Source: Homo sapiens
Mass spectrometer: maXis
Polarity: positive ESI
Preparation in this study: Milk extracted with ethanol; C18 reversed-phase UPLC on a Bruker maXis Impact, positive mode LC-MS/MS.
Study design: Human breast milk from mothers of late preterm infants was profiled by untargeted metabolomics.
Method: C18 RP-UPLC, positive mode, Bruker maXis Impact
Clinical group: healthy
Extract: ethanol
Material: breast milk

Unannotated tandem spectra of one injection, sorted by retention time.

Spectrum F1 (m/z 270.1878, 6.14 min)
148.1129 62
150.0928 50
176.1435 53
212.1076 55
226.1246 140
240.1432 382
241.1479 94
270.1883 999

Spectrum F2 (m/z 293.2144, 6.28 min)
95.0508 64
121.0653 48
151.1129 261
165.1320 45
237.1509 35
293.2151 999

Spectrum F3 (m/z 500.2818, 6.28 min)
120.9674 62
145.9976 37
195.0054 118
203.1870 41
330.2813 50
337.2778 279
361.2808 167
362.2822 48
377.2753 68
439.2277 76
457.2401 999
458.2415 325
473.2013 38
500.2853 125

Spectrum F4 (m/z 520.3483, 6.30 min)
86.0974 39
104.1080 205
125.0007 57
166.0645 11
184.0752 999
185.0786 43
258.1138 35
337.2796 37
502.3373 44
503.3410 14
520.3473 249

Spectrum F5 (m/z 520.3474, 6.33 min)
86.0977 37
104.1078 217
105.1102 16
125.0007 59
166.0674 12
184.0750 999
185.0785 54
258.1142 27
337.2775 34
502.3359 34
503.3362 14
520.3471 191

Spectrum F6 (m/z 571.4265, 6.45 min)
203.1140 30
223.0520 11
294.1988 128
294.7008 45
295.2003 13
297.2072 999
298.2105 161
299.2114 20
331.1845 18
349.1944 12

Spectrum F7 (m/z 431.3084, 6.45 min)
112.0296 427
131.0018 366
149.0151 409
203.1137 716
223.0513 466
239.1330 146
257.1476 200
275.1584 483
276.1514 114
294.1984 999
294.7026 204
331.1799 671
349.1949 368
350.1984 99

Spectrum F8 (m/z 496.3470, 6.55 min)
86.0978 83
104.1075 339
124.9983 71
184.0753 999
185.0779 82
258.1107 46
313.2759 43
314.2679 32
335.1931 54
353.2062 45
478.3422 58
479.3430 36
496.3423 186

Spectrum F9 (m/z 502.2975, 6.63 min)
120.9665 50
145.9978 78
164.0099 47
195.0056 129
339.2934 352
340.3065 56
379.2850 38
441.2437 131
459.2536 999
460.2583 341
502.2993 177

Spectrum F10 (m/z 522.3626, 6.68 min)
86.0975 34
104.1079 217
105.1110 14
125.0013 56
184.0752 999
185.0779 49
258.1148 22
339.2950 33
340.2963 14
504.3487 44
505.3496 13
522.3626 260

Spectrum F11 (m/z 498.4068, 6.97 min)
71.0866 173
85.1026 250
89.0606 803
133.0873 999
155.1805 297
177.1135 700
199.2093 162
221.1399 152
243.2335 226
327.2072 166
481.3768 132
482.3784 135

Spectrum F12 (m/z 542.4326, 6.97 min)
85.1025 124
89.0599 466
133.0866 999
134.0916 150
155.1823 192
177.1138 525
199.2055 128
221.1396 122
243.2323 136
287.2636 122
371.2305 247
393.1496 108
525.4114 193

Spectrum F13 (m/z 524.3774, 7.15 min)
86.0970 34
104.1073 168
105.1103 23
125.0003 66
184.0746 999
185.0774 72
258.1109 37
341.3095 62
506.3659 41
507.3720 23
524.3791 198

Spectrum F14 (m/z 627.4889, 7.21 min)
217.1301 31
322.2298 130
322.7317 54
323.2324 15
325.2383 999
326.2417 190
327.2445 23
359.2149 12

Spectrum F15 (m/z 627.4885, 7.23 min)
217.1290 27
322.2297 117
322.7321 46
323.2343 12
325.2386 999
326.2417 187
327.2450 23
359.2148 14

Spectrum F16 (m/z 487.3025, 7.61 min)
263.0475 352
264.0553 30
319.1125 712
320.1183 181
337.2060 50
375.1761 999
376.1810 269
431.2379 177
432.2345 30
433.2549 25

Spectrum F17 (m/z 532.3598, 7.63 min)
263.0468 59
319.1118 297
375.1766 999
376.1793 282
393.1830 33
431.2370 452
432.2428 210
487.3030 222
488.2962 53
532.3653 88

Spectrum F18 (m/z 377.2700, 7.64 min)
109.1010 43
131.0030 113
149.0147 55
167.0212 76
319.1948 79
320.1994 46
337.2106 304
338.2115 81
341.1819 65
377.2701 999

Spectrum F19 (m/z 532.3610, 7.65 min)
319.1100 273
337.2024 58
375.1764 999
376.1795 297
377.1794 38
431.2379 484
432.2451 143
487.3015 237
488.3008 79
532.3571 63

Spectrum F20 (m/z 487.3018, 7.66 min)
263.0480 363
264.0497 33
319.1116 674
320.1150 143
337.2004 50
375.1750 999
376.1800 319
431.2381 227
432.2318 41

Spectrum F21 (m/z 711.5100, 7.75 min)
365.1083 47
365.2676 110
367.2480 999
368.2538 239
369.2531 47

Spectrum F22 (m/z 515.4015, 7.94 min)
112.0285 240
131.0008 114
149.0128 161
223.0503 260
231.1439 555
240.1503 90
295.1961 158
313.2067 241
331.2202 380
350.2595 999
350.7616 568
351.2638 130
387.2434 372
388.2496 67

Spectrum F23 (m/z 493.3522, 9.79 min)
109.1021 46
127.1112 398
128.1160 30
327.2540 802
328.2580 181
329.2591 37
349.2357 283
350.2401 78
493.3517 999

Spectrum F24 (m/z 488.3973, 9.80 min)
109.1020 62
127.1115 440
128.1167 12
201.1486 18
327.1847 19
327.2545 999
328.2556 135
329.2571 19
349.2346 77

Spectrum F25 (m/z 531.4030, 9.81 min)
61.0424 19
109.1001 26
127.1114 360
128.1149 35
327.2546 999
328.2570 190
329.2602 30
349.2361 20
493.3517 82
494.3593 18
531.3958 13

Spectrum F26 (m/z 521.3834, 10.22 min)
109.1000 48
127.1124 300
155.1457 61
327.2527 233
328.2579 70
349.2411 85
350.2403 54
355.2849 478
356.2843 120
357.2946 34
377.2675 184
378.2702 62
521.3837 999

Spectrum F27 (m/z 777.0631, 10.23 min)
127.1111 184
155.1413 68
327.2531 601
328.2578 134
355.2839 999
356.2890 250
357.2975 55

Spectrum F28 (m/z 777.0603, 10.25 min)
109.1027 21
127.1119 170
128.1137 17
155.1437 116
327.2546 497
328.2575 118
329.2567 23
355.2331 40
355.2853 999
356.2871 209
357.2904 23
573.3253 23
601.3648 18
699.4404 17

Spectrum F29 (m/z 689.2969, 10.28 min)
127.1104 62
327.2523 74
349.2362 74
355.2892 136
356.2944 52
377.2644 89
521.3826 999
522.3868 307
523.3903 49

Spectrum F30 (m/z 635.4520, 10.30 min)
127.1103 58
309.2062 263
310.2064 48
325.2440 31
327.2503 73
328.2513 27
491.3372 198
492.3404 80
635.4521 999

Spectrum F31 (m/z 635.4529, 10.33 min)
125.0932 15
127.1110 51
309.2049 272
310.2071 55
325.2388 38
326.2404 20
327.2537 107
328.2576 19
347.2223 22
349.2286 30
491.2691 17
491.3349 304
492.3384 97
635.4525 999

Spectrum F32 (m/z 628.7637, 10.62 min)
628.7621 896
629.0975 999

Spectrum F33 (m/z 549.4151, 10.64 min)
127.1106 108
155.1450 224
355.2869 266
356.2910 112
377.2654 143
383.3161 211
384.3203 74
405.2983 110
549.4148 999

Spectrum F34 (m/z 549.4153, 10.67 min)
127.1128 51
137.1333 49
155.1439 101
355.2859 355
356.2920 55
377.2690 191
383.3163 155
405.3002 82
549.4164 999

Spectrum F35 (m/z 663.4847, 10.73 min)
309.2028 103
310.2118 54
337.2404 53
355.2915 33
491.3409 105
519.3684 144
520.3752 69
663.4845 999

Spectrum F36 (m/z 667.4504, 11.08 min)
666.7738 192
667.1067 514
667.4554 816
667.7873 999

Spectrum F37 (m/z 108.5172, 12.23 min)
57.9368 838
72.9376 170
77.9979 174
88.0036 568
90.9478 355
97.0083 776
99.9466 999
100.9485 172
101.9490 268
102.9569 217
